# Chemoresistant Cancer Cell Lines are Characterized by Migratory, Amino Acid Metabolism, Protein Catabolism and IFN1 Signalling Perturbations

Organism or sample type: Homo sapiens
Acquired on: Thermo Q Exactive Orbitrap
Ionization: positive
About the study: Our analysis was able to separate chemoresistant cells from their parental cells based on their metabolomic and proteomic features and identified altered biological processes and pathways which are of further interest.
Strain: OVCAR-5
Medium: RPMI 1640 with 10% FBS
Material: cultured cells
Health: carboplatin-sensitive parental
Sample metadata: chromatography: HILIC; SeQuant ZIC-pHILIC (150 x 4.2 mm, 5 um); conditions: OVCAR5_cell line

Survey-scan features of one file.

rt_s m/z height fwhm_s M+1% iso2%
1734 214.0907 8.4e5 14 - -
1735 144.1049 1.4e6 10 - -
1736 276.1960 8.3e5 4 - -
1737 324.8655 1.2e6 30 - -
1738 212.8971 1.8e6 35 - -
1738 322.8276 1.2e6 27 - -
1739 421.0549 1.9e6 79 - -
1739 502.7110 9.6e5 6 - -
1739 357.8372 8.5e5 9 - -
1741 147.0256 2.2e6 62 - -
1742 129.9580 1.1e6 66 - -
1743 317.8435 1.3e6 8 - -
1743 288.2538 1.1e6 21 - -
1744 104.9589 2.0e6 67 - -
1744 233.9538 7.0e5 5 - -
1745 702.4970 8.1e5 5 - -
1747 146.9322 2.0e6 95 - -
1747 383.2175 7.1e5 13 - -
1748 372.7510 8.6e5 5 - -
1749 359.8353 1.1e6 9 - -
1749 404.7787 9.6e5 14 - -
1753 702.4971 9.2e5 22 - -
1753 103.9436 5.6e5 5 - -
1754 333.8112 2.1e6 86 - -
1754 151.0325 9.3e5 15 - -
1754 272.2333 7.6e5 6 - -
1755 130.9661 8.3e5 17 - -
1756 422.7438 7.0e5 5 - -
1757 133.9596 1.4e6 60 - -
1758 146.9643 3.0e6 11 - -
1758 317.8436 1.2e6 9 - -
1759 144.1039 1.2e6 19 - -
1762 228.9109 6.5e5 6 - -
1764 453.8460 9.5e5 21 - -
1765 151.8615 1.3e6 120 - -
1766 147.0033 3.3e6 7 - -
1767 400.2441 6.9e5 18 - -
1768 233.9605 8.3e5 5 - -
1768 92.0583 7.1e5 29 - -
1771 317.8435 7.5e5 16 - -
1772 144.9583 2.9e6 7 - -
1772 331.8133 1.6e6 37 - -
1772 335.8092 1.5e6 25 - -
1772 422.7441 1.2e6 56 - -
1773 242.8805 3.5e6 128 - -
1773 146.9603 3.0e6 11 - -
1773 246.8763 2.0e6 103 - -
1775 233.9389 1.4e6 39 - -
1776 146.9737 1.5e6 5 - -
1776 250.0507 8.5e5 7 - -
1777 498.4017 1.3e6 48 - -
1779 146.9360 1.2e6 16 - -
1781 288.2533 1.0e6 34 - -
1784 146.9632 2.0e6 8 - -
1785 147.0003 3.3e6 5 - -
1785 92.0584 7.3e5 73 - -
1785 233.9592 7.0e5 5 - -
1786 146.9738 1.7e6 8 - -
1787 146.9605 2.8e6 7 - -
1787 147.0037 2.4e6 7 - -
1790 373.2334 8.3e5 15 - -
1790 387.2483 6.2e5 10 - -
1790 257.1500 6.2e5 9 - -
1792 137.0712 9.8e5 13 - -
1792 400.2440 8.7e5 14 - -
1792 195.1232 7.2e5 16 - -
1792 383.2179 6.2e5 6 - -
1793 291.0953 1.0e6 34 - -
1796 326.8286 7.8e5 10 - -
1798 144.9345 2.8e6 35 - -
1799 315.8453 8.1e5 20 - -
1802 106.9570 6.3e5 9 - -
1804 400.2431 5.6e5 9 - -
1805 133.9596 7.3e5 15 - -
1805 257.1501 7.0e5 6 - -
1807 147.0019 3.0e6 5 - -
1807 235.9576 9.3e5 10 - -
1807 144.9583 3.1e6 9 - -
1807 146.9563 1.5e6 11 - -
1807 233.9390 1.2e6 13 - -
1807 472.3762 7.9e5 44 - -
1810 424.7421 1.0e6 51 - -
1810 291.0953 7.0e5 29 - -
1811 387.2485 7.0e5 7 - -
1813 106.9570 5.9e5 32 - -
1814 391.2836 7.6e5 27 - -
1815 146.9604 2.1e6 9 - -
1816 147.0035 1.5e6 5 - -
1818 145.0056 3.3e6 6 - -
1818 240.7937 9.1e5 42 - -
1818 453.3178 5.7e5 6 - -
1819 515.2656 7.9e5 43 - -
1819 195.1230 6.9e5 27 - -
1820 145.0109 7.1e5 15 - -
1820 256.0589 5.5e5 4 - -
1823 329.8451 6.8e5 35 - -
1824 133.9597 6.2e5 28 - -
1825 146.9575 1.7e6 12 - -
1825 235.9375 1.1e6 15 - -
1826 146.9997 2.6e6 8 - -
